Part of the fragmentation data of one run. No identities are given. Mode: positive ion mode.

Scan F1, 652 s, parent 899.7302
226.9550(5),321.2022(3),321.2405(6),323.2180(4),351.2494(25),352.2526(5),617.4751(12),618.4803(5),641.5026(4),643.4945(7),645.5038(5),671.5156(4),672.5351(4),895.7336(17),896.7403(33),897.5794(4),897.7415(19),899.7304(100)

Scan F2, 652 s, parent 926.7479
226.9572(13),304.1857(7),323.2204(7),349.2321(16),351.2467(23),352.2533(10),360.2201(12),643.4495(9),643.4897(11),644.4886(13),646.5073(14),671.5228(12),922.7498(11),923.7342(31),924.5895(7),924.6536(8),924.7377(22),926.7532(100)

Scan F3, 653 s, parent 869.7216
226.9560(5),293.2117(3),319.2280(5),321.1814(3),321.2365(15),322.2415(3),351.2534(4),549.4894(6),587.4501(6),588.4771(3),613.4786(5),614.4911(3),615.4908(5),641.5117(6),642.5183(4),865.6755(3),867.7056(20),869.7213(100)

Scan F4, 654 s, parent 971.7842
158.9667(7),226.9529(14),362.9227(5),365.2332(8),367.2390(17),368.2481(5),397.2584(5),430.9041(7),685.4990(3),687.4884(8),687.5165(7),689.4780(5),689.5433(6),769.6353(4),968.7869(4),969.5553(4),969.7751(39),971.7928(100)

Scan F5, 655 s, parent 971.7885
226.9498(14),362.9272(8),365.2314(7),367.2474(19),368.2467(8),395.2442(6),397.2513(5),430.9106(5),687.4773(7),687.5133(8),688.5204(8),689.4815(5),689.5409(8),690.5240(6),968.7471(5),968.7997(6),969.7648(37),971.7909(100)

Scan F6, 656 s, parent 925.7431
226.9533(6),315.2000(6),323.2231(8),349.2355(7),351.2456(26),352.2566(7),360.2226(6),643.4508(6),645.5197(6),671.4965(5),671.5316(10),869.7286(7),921.6914(10),921.7618(7),922.7546(10),923.6876(9),923.7515(11),925.7483(100)

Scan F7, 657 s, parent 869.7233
226.9584(5),293.2079(5),319.2266(11),321.2027(4),321.2384(16),322.2433(3),323.2264(4),351.2454(5),549.4857(4),571.4605(4),587.4646(7),588.4737(6),613.4689(7),615.4841(6),641.4965(9),866.6913(3),867.7009(30),869.7202(100)

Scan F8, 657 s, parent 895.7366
226.9563(6),319.2292(3),321.2412(12),322.2404(3),323.2266(6),351.2122(3),351.2552(9),597.4721(4),602.5049(4),613.4822(9),614.4797(6),615.4935(5),641.5020(9),641.5463(3),643.4689(4),892.7119(4),893.7234(12),895.7419(100)

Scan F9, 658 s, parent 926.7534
226.9581(16),321.2357(9),323.2122(14),349.2301(10),351.2487(34),352.2527(21),360.2279(10),643.4903(21),645.5005(11),671.5096(10),671.5420(13),869.7047(9),870.7179(10),922.7588(24),923.6453(12),923.7726(16),924.7304(29),926.7516(100)

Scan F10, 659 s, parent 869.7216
226.9513(5),293.1989(4),319.2223(11),320.2217(2),321.2371(16),322.2343(2),351.2535(3),549.4858(3),550.4663(2),587.4517(5),588.4674(3),589.4332(2),613.4786(5),615.4916(2),641.5093(6),866.7023(3),867.7045(35),869.7237(100)

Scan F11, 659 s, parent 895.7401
226.9534(5),321.2376(17),323.2264(5),351.2613(7),575.4955(5),597.4868(5),611.4691(5),613.4370(3),613.4772(8),614.4781(7),615.4917(7),639.4650(4),639.4903(4),641.5144(12),642.4952(4),891.7101(6),893.7333(23),895.7366(100)

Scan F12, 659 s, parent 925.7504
323.2182(5),349.2359(4),351.2518(21),352.2579(7),360.2442(6),639.5034(5),643.4248(5),643.4919(12),644.4999(5),645.4684(4),671.5249(9),672.4799(6),921.7057(6),921.7450(10),922.7564(14),923.6663(7),923.7404(17),925.7499(100)

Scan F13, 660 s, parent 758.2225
167.0608(41),225.0431(36),239.0961(66),281.0526(16),285.0008(11),299.0616(100),300.0610(32),301.0665(14),344.9724(14),355.0675(26),359.0264(69),360.0192(15),361.0306(9),415.0380(34),416.0377(16),429.0909(15),430.0896(14),503.1132(15)

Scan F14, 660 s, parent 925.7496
226.9530(15),321.2424(9),323.2267(9),349.2275(4),351.2520(36),352.2489(7),380.8877(4),643.4946(13),644.5176(5),645.5237(7),671.5182(4),858.7188(4),921.7211(6),921.7778(9),922.7447(18),923.6699(4),923.7389(18),925.7493(100)

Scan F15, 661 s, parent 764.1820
167.0626(13),200.9610(4),225.0458(6),226.0451(6),226.9359(4),226.9573(5),227.0435(5),239.0958(7),241.0929(7),299.0614(22),300.0662(22),301.0595(11),360.0280(8),361.0316(8),362.0211(6),363.0300(5),417.0491(5),764.1807(100)

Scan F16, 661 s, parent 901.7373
226.9560(10),251.1949(4),321.2420(5),323.2159(15),324.2216(7),351.2063(6),351.2484(23),352.2563(6),617.4326(5),617.4891(6),643.4647(9),645.5132(4),845.7172(4),897.7460(14),898.7258(12),899.5349(6),899.6385(15),899.7317(100)

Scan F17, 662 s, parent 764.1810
167.0566(15),225.0578(8),226.9520(8),227.0387(9),239.0995(14),287.0195(7),299.0551(22),300.0608(15),301.0453(9),357.0840(6),359.0310(9),360.0051(6),361.0249(6),362.0231(11),415.0367(9),416.0347(10),417.0288(9),764.1823(100)

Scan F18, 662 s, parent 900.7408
226.9493(15),322.2408(9),323.2159(24),351.2459(26),613.4743(7),617.4855(9),641.4775(9),643.4955(20),644.4645(8),645.5051(9),671.5075(12),896.7479(51),897.5384(8),897.6606(19),897.7451(49),898.6530(8),898.7233(22),900.7384(100)

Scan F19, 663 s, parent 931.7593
226.9558(11),297.1619(8),331.1718(7),353.2346(10),362.9288(7),381.2587(27),382.2636(10),651.4486(10),675.5225(10),676.4941(11),867.7015(10),868.6857(7),869.7181(9),927.6382(12),927.7444(15),928.7018(14),929.7434(20),931.7552(100)

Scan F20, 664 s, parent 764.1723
158.9672(29),167.0611(15),168.0624(15),216.9269(15),226.9487(23),229.0407(13),239.0961(22),240.0958(22),241.0928(22),299.0671(27),300.0528(15),301.0584(47),344.9749(15),357.0640(17),359.0323(17),359.9991(13),397.2622(16),764.1832(100)

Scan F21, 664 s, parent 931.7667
109.1026(24),226.9556(52),281.1348(22),331.1836(45),351.2420(24),381.2650(100),382.2482(29),651.4607(23),675.5069(33),867.6451(38),867.6968(68),871.7034(25),927.7231(59),927.7649(70),928.7407(35),928.7875(85),929.6765(33),929.7322(98)

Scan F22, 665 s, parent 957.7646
158.9738(5),226.9465(8),360.2286(7),361.2345(7),381.2225(8),381.2577(25),382.2636(6),675.4736(8),703.4789(5),887.6939(6),893.7176(8),895.7266(5),953.7239(7),953.7795(6),954.6671(6),954.7766(10),955.7361(9),957.7702(100)

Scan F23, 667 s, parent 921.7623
226.9541(18),323.2169(12),339.2678(6),351.2465(10),601.5213(9),623.4976(11),624.4955(8),639.4846(9),641.5099(7),643.4918(11),850.6151(8),850.6788(12),851.6240(6),851.6892(7),853.6329(6),917.7352(7),919.7375(22),921.7564(100)

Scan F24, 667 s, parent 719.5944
111.0477(5),226.9556(16),349.2366(37),350.2480(6),351.1973(15),351.2472(100),352.2461(12),717.4705(5),717.5864(18),719.5950(68)

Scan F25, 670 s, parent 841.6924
226.9507(33),291.1930(7),319.2260(30),320.2269(5),321.2387(19),362.9138(5),430.9092(9),545.4303(4),585.4463(13),587.4693(11),588.4501(5),613.4195(4),613.4840(7),615.5043(7),771.6317(7),838.8383(4),839.6807(11),841.6931(100)

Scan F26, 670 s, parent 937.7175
226.9545(22),321.2495(8),335.2202(23),430.9229(7),657.5104(7),867.7012(27),868.6793(13),868.7249(10),869.5856(11),869.7226(100),870.7209(50),871.6990(20),872.7485(9),933.7153(15),934.6813(7),934.7457(7),935.7091(11),935.7421(12)

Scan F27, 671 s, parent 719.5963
95.0920(6),109.0664(5),158.9591(5),179.1351(6),226.9368(13),311.0154(9),349.2389(12),350.2464(8),351.1600(7),351.2470(100),352.2557(20),717.5659(13),719.5923(49)

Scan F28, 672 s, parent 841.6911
226.9503(26),265.1779(5),291.1867(6),293.2079(8),294.9342(4),319.2251(27),320.2230(5),321.2461(6),430.9152(8),523.4745(4),551.4995(4),585.4431(10),587.4689(9),613.4775(8),615.4989(9),839.6573(6),839.7120(5),841.6943(100)

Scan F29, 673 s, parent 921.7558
175.1628(5),226.9145(6),226.9572(8),311.9355(5),319.2122(15),323.2021(5),347.2257(5),430.9201(7),623.4750(8),639.4946(21),640.4911(7),641.5224(11),642.4847(6),643.4998(13),855.7544(5),857.6910(6),919.7177(16),921.7521(100)

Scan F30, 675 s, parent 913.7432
158.9642(9),226.9427(7),335.2205(17),336.2247(16),346.2499(12),615.5024(6),629.4636(7),629.4994(7),631.5010(7),655.4996(9),658.5120(8),843.7012(20),844.7039(11),846.6875(8),910.5777(8),911.5831(7),911.7272(65),913.7520(100)

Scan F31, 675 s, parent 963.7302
226.9609(11),383.2321(6),639.4822(7),641.4897(6),893.6795(8),893.7521(7),894.7095(10),895.7477(100),896.6060(8),896.7377(48),897.7422(17),897.8008(7),899.7135(7),959.5992(6),959.7725(29),960.7083(8),960.8027(16),961.7880(11)

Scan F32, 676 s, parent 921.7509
226.9544(15),319.2220(14),320.2386(8),321.2222(9),321.2480(9),601.5184(6),602.5273(6),637.4973(6),639.4904(17),640.4686(6),640.5121(10),641.4794(7),641.5174(8),642.5110(7),918.7635(8),919.6838(14),919.7472(15),921.7478(100)

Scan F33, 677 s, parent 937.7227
208.1506(8),226.9545(11),335.2255(13),655.4684(15),657.5028(10),867.6773(22),868.6746(10),868.7100(11),869.5739(9),869.7214(100),870.6455(15),870.7344(56),871.7391(16),872.7465(8),933.6712(10),934.7407(13),935.6696(8),935.7678(13)

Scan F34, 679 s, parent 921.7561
158.9668(5),226.9551(6),319.2233(14),320.2301(5),321.2286(8),599.4988(8),639.4603(6),639.4977(12),640.4313(5),640.4844(5),640.5107(5),641.4534(8),641.5234(10),917.7766(6),919.6143(5),919.6592(7),919.7566(23),921.7503(100)

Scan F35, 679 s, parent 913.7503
226.9542(12),319.2288(8),335.1634(7),335.2242(27),339.2468(22),629.4522(9),631.4832(11),633.4564(8),655.4921(9),658.4992(8),843.6962(22),844.6658(9),844.7122(13),910.6979(9),910.7333(11),911.6407(9),911.7343(57),913.7403(100)

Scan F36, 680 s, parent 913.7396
293.2123(9),335.2186(25),339.2557(12),340.2503(7),346.2567(14),629.4225(10),629.4718(9),655.4765(8),658.4662(6),842.6741(9),842.7188(9),843.7090(19),844.6977(11),909.7365(8),910.7005(7),911.6388(23),911.7312(35),913.7391(100)

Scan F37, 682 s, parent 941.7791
226.9541(16),335.2165(28),336.2293(10),339.2480(9),346.2618(12),655.4872(9),657.5163(16),659.5282(12),869.6469(18),869.7197(21),870.5528(10),870.7361(26),871.7267(15),937.7603(24),938.7485(19),939.6267(11),939.7590(100),941.7759(90)

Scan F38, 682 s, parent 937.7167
226.9153(19),226.9583(48),335.2188(34),362.9305(23),655.4915(36),657.4725(23),657.4990(27),658.5259(20),659.4896(20),867.6603(25),867.7110(39),868.6960(30),869.7090(100),870.7231(68),933.7153(28),933.7684(17),934.7543(22),935.6735(16)

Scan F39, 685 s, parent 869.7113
226.9577(5),291.1858(5),313.2560(4),319.2199(26),323.2138(4),551.5050(4),574.4679(5),585.4159(6),585.4561(5),586.4144(4),586.4509(5),587.4586(5),613.4177(6),613.4761(13),639.4873(4),867.4977(4),867.6917(58),869.7062(100)

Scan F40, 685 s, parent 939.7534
158.9715(11),226.9570(23),319.2282(9),335.2176(26),346.2447(12),629.5073(9),644.5143(10),655.4783(13),657.5029(11),658.5154(13),867.7143(10),868.7156(9),869.6472(16),869.7128(47),870.6979(35),871.7310(14),937.7604(40),939.7640(100)

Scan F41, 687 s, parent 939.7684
158.9652(14),226.9497(24),319.2252(7),333.2043(9),335.2139(22),336.2230(9),655.5025(19),657.4836(12),658.5119(8),659.5015(9),856.7031(10),868.7075(10),869.6182(12),869.7241(57),870.7233(21),871.7126(16),937.7465(27),939.7655(100)

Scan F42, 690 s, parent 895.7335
218.9246(3),226.9590(4),291.1904(3),293.2081(4),319.1652(3),319.2255(18),320.2204(6),577.5222(3),599.5017(4),611.4640(6),613.4734(11),614.4594(5),614.5026(5),639.4958(11),640.4874(6),893.5775(4),893.7175(34),895.7317(100)

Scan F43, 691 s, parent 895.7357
265.2597(4),291.1918(8),293.2151(4),319.2257(23),320.2284(5),321.2173(3),335.2599(3),577.5112(4),599.5184(4),600.5045(4),613.4736(11),614.4933(6),639.4949(9),640.5052(5),641.4974(3),893.5732(4),893.7214(32),895.7369(100)

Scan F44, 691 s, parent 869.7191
226.9547(18),239.2333(7),291.1999(10),293.1883(8),317.2116(8),319.1887(8),319.2264(22),320.2309(7),549.4815(7),573.4821(8),585.4485(7),587.4575(7),611.4468(10),613.4767(10),641.5219(7),867.6115(11),867.7015(79),869.7169(100)

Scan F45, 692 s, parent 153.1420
96.0863(10),98.0817(6),111.0820(5),111.0937(7),125.1144(13),153.1441(100)

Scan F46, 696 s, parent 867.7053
226.9546(9),277.2194(3),291.1876(7),317.1994(14),318.2154(4),319.2196(10),321.2458(5),551.5053(3),585.4544(6),587.4620(5),611.3719(3),611.4568(20),612.4439(4),612.4789(6),613.4796(9),615.4803(3),865.6965(4),867.7021(100)

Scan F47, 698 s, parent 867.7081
226.9524(8),291.1860(3),317.1739(5),317.2107(24),318.2064(5),319.2247(8),321.2308(3),362.9254(3),551.4756(3),587.4585(3),611.4634(22),612.4041(3),612.4704(11),613.4701(7),614.4856(4),615.4922(4),865.6710(5),867.7088(100)

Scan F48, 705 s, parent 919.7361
226.9527(15),317.1460(6),317.2110(9),319.2316(10),321.2317(6),362.9222(6),604.5175(5),637.4806(13),638.4336(14),638.4904(13),639.4953(6),640.5158(10),855.6911(5),915.7332(11),916.7050(9),916.7530(12),917.7576(9),919.7310(100)

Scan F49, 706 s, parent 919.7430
226.9559(15),317.2137(22),318.2044(8),319.2299(8),320.2027(4),360.2563(4),430.9118(3),514.9764(3),603.5613(4),637.4755(21),638.4767(7),639.4903(10),641.4995(8),915.6879(6),915.7823(8),916.7236(6),917.6812(4),919.7378(100)

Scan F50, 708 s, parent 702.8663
158.9679(44),170.9709(4),226.9528(100),227.9563(4),294.9473(6),362.9311(14)

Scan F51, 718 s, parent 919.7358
226.9518(6),317.1541(4),317.2050(25),318.2090(6),319.2145(4),362.9286(3),625.5030(3),637.4753(16),638.4199(3),638.4659(7),639.4540(3),639.4983(6),640.4640(3),915.7534(3),916.6923(4),916.7623(6),917.7007(3),919.7363(100)

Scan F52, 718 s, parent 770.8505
158.9676(20),226.9533(100),227.9584(7),294.9451(9),362.9239(15),430.9074(4)

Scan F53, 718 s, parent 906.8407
158.9664(8),198.9620(5),226.9161(11),226.9537(100),242.9741(5),294.9279(17),298.0260(7),362.8579(7),362.9255(42),428.9833(5),430.8501(5),430.9150(33),656.3740(6),841.7164(7),903.7173(5),903.7830(7)

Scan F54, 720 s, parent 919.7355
151.1218(3),226.9529(6),277.2190(3),317.2038(39),318.2024(6),362.9294(3),599.4750(4),637.3666(3),637.4828(22),638.4795(14),639.4320(4),639.4917(6),641.5057(4),915.7502(7),916.7583(8),917.6588(3),917.7391(3),919.7379(100)

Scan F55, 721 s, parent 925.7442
226.9488(9),317.2054(5),349.1859(7),349.2222(12),349.2408(15),350.2171(6),577.5277(5),639.4890(5),640.4897(6),643.4537(6),645.4944(4),669.5103(9),670.4766(4),670.5376(5),921.7563(15),922.7385(11),923.7424(9),925.7410(100)

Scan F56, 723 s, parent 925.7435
158.9645(5),226.9540(22),243.9394(6),317.2113(5),349.2345(18),350.2293(6),362.9392(4),642.4521(4),643.5084(7),669.5052(7),670.5146(5),921.6602(5),921.7657(17),922.6989(7),922.7385(10),923.7003(8),923.7599(9),925.7521(100)

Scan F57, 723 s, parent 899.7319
135.0110(5),226.9532(24),270.9579(7),317.2081(5),318.2145(5),349.2355(15),406.9430(5),614.4782(5),639.5011(5),643.4567(6),643.5211(8),644.5135(4),895.6185(5),895.7246(36),896.7413(31),897.6975(11),897.7576(21),899.7368(100)

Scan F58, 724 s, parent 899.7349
158.9673(10),216.9191(7),226.9545(24),317.2162(11),319.2189(8),349.2401(28),350.2311(10),362.9297(10),421.9023(7),613.4911(12),614.4783(8),639.4713(9),643.4826(14),895.7319(43),896.6519(11),896.7424(37),897.7483(21),899.7349(100)

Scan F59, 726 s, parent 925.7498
158.9665(13),226.9517(38),243.9490(7),317.2180(7),349.2338(26),350.2421(12),362.9213(7),379.9143(11),430.9160(8),447.9107(7),577.5059(9),643.4843(10),669.4886(9),670.4998(7),921.7503(16),922.7260(13),923.7172(9),925.7459(100)

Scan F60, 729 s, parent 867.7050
158.9685(28),200.9543(14),226.9537(82),227.9435(9),243.9355(11),293.2001(9),294.9362(11),317.2070(40),318.2142(14),320.8656(10),362.8808(14),362.9291(17),430.9265(12),589.4880(13),611.4324(9),611.4703(27),613.4879(12),867.7141(100)

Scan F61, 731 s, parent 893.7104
158.9631(24),200.9606(13),216.9300(23),226.9112(10),226.9523(100),286.9791(11),294.9385(20),317.2021(48),319.2257(11),336.9250(9),352.8891(20),420.8828(18),421.8747(9),488.8690(9),611.4604(15),637.4724(14),638.4975(10),893.7178(95)

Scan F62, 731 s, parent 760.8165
158.9721(28),175.9512(6),184.0749(53),200.9514(25),216.9224(35),218.9179(16),226.9533(100),284.9074(6),294.9387(6),336.9387(7),352.8843(16),354.8681(9),354.8918(9),394.8971(6),420.8768(14),472.8956(7),560.2549(53),628.2266(6)

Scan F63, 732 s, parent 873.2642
146.9847(7),158.9648(18),200.9535(22),226.9525(100),294.9343(13),362.9280(29),379.9099(6),430.8857(8),430.9143(20),498.8629(7),566.9013(6),613.4539(7),745.4883(7),746.4796(6),804.4965(7),869.7243(13),870.7271(7),871.7264(13)

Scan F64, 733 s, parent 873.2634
146.9863(5),158.9677(23),200.9544(25),226.8914(5),226.9532(100),294.9310(10),336.9282(11),362.8708(5),362.9252(25),363.9363(7),394.8795(5),430.9104(42),462.8839(5),498.8995(12),566.8929(7),621.4835(8),634.8778(6),804.5566(7)

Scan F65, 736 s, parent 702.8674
158.9683(18),184.0778(6),226.9530(100),227.9557(5),294.9409(4),362.9247(12),430.9119(4)

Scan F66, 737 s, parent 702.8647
158.9672(23),184.0761(26),226.9526(100),227.9605(3),362.9224(11),430.9128(5)

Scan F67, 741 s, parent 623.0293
245.9267(8),290.9258(18),331.9509(12),333.9436(9),351.9582(11),393.9707(39),413.9797(13),414.9639(9),415.9330(12),416.9522(8),455.9813(24),457.9914(10),475.9915(27),477.9944(62),540.0084(100),541.0090(20),558.0178(31),623.0299(92)

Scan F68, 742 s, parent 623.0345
212.9188(7),289.9505(9),331.9565(16),351.9652(9),353.9565(10),393.9646(27),395.9558(7),413.9770(25),415.9684(19),455.9805(20),457.9807(10),475.9349(8),475.9994(29),477.9922(42),540.0082(96),541.0070(9),558.0062(32),623.0341(100)

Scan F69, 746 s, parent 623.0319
204.9789(7),289.9422(7),331.9564(12),351.9617(7),353.9510(6),393.9688(22),395.9698(6),413.9774(16),415.9757(15),455.9913(21),457.9826(6),475.9918(20),477.9897(31),540.0073(100),541.0154(12),557.9526(7),558.0203(42),623.0284(95)

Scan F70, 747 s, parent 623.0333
289.9483(9),331.9558(13),333.9533(6),351.9565(9),353.9565(6),373.9688(6),393.9702(25),413.9803(14),415.9685(12),455.9881(22),457.9755(7),475.9953(27),477.9892(43),478.9876(6),540.0071(100),540.9998(14),558.0139(36),623.0323(87)

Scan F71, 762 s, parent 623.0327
287.9480(5),289.9453(11),331.9535(14),351.9604(9),393.9711(23),395.9631(6),413.9761(20),415.9716(16),455.9879(20),457.9886(6),475.9941(26),477.9889(40),478.9779(5),540.0078(100),541.0104(10),558.0140(34),559.0219(6),623.0318(79)

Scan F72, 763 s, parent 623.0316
125.9951(8),287.9486(7),289.9441(7),329.9589(6),331.9547(13),351.9634(10),353.9560(7),393.9706(27),413.9751(18),415.9712(17),455.9842(20),457.9890(7),475.9936(27),477.9895(36),540.0067(100),541.0091(12),558.0174(36),623.0344(93)

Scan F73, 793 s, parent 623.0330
289.9428(8),290.9290(6),291.9352(6),329.9592(6),331.9553(13),351.9592(9),373.9670(7),393.9703(27),413.9755(16),415.9735(17),455.9881(26),457.9817(8),475.9920(27),477.9897(46),540.0063(100),541.0109(15),558.0178(40),623.0320(96)

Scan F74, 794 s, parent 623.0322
269.9373(6),289.9463(8),331.9507(13),351.9587(9),353.9556(5),373.9639(6),393.9693(21),395.9653(6),413.9721(14),415.9731(15),455.9867(21),457.9843(6),475.9961(25),477.9881(38),540.0068(100),541.0121(13),558.0199(34),623.0313(98)

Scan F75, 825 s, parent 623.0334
125.9952(6),287.9490(5),289.9451(7),291.9411(5),331.9542(13),351.9607(12),352.9448(5),393.9706(23),413.9775(18),415.9722(15),455.9876(21),457.9786(8),475.9927(29),477.9886(40),540.0056(100),541.0075(14),558.0190(35),623.0323(85)

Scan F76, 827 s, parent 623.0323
289.9460(8),290.9301(5),331.9536(11),351.9614(9),373.9658(6),393.9702(25),395.9647(5),413.9765(14),415.9725(16),455.9875(22),457.9875(8),475.9926(26),477.9904(38),478.9854(5),540.0060(100),541.0071(13),558.0170(34),623.0314(93)

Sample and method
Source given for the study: animalia
MS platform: maXis
Preparation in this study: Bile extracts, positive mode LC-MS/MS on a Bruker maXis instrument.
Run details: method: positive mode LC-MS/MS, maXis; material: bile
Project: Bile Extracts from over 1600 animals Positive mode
